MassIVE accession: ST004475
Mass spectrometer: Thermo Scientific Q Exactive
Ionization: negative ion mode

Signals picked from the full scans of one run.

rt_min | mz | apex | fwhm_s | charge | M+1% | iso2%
16.22 | 173.957 | 3.4e4 | 4 | - | - | -
16.27 | 141.071 | 1.1e5 | 6 | - | - | -
16.27 | 97.000 | 9.9e4 | 6 | - | - | -
16.27 | 155.064 | 7.0e4 | 8 | - | - | -
16.27 | 95.010 | 4.8e4 | 5 | - | - | -
16.31 | 97.041 | 6.3e4 | 4 | - | - | -
16.31 | 473.218 | 3.4e4 | 11 | - | - | -
16.32 | 96.960 | 2.2e5 | 7 | - | - | -
16.32 | 173.957 | 3.4e4 | 9 | - | - | -
16.38 | 121.073 | 5.6e4 | 4 | - | - | -
16.39 | 141.071 | 1.0e5 | 5 | - | - | -
16.39 | 97.000 | 8.9e4 | 5 | - | - | -
16.39 | 155.064 | 6.6e4 | 5 | - | - | -
16.40 | 271.228 | 4.9e4 | 2 | - | - | -
16.41 | 140.964 | 1.1e5 | 11 | - | - | -
16.41 | 96.939 | 9.9e4 | 11 | - | - | -
16.43 | 96.960 | 2.4e5 | 14 | - | - | -
16.46 | 141.070 | 1.0e5 | 5 | - | - | -
16.46 | 97.000 | 9.0e4 | 5 | - | - | -
16.46 | 95.010 | 4.3e4 | 6 | - | - | -
16.52 | 98.025 | 2.6e5 | 4 | - | - | -
16.52 | 120.988 | 1.4e5 | 6 | - | - | -
16.52 | 92.034 | 1.2e5 | 2 | - | - | -
16.52 | 124.052 | 1.2e5 | 4 | - | - | -
16.52 | 130.051 | 7.5e4 | 2 | - | - | -
16.52 | 123.036 | 7.5e4 | 2 | - | - | -
16.52 | 180.088 | 6.0e4 | 6 | - | - | -
16.52 | 118.051 | 6.0e4 | 2 | - | - | -
16.52 | 110.025 | 5.5e4 | 15 | - | - | -
16.52 | 77.015 | 5.4e4 | 2 | - | - | -
16.52 | 191.113 | 5.0e4 | 10 | - | - | -
16.52 | 98.967 | 4.0e4 | 4 | - | - | -
16.52 | 158.082 | 3.9e4 | 5 | - | - | -
16.52 | 172.098 | 3.7e4 | 7 | - | - | -
16.52 | 105.019 | 3.6e4 | 3 | - | - | -
16.52 | 88.997 | 3.3e4 | 4 | - | - | -
16.56 | 119.076 | 7.5e4 | 4 | - | - | -
16.56 | 121.074 | 7.2e4 | 4 | - | - | -
16.57 | 173.957 | 3.6e4 | 11 | - | - | -
16.59 | 140.963 | 1.1e5 | 8 | - | - | -
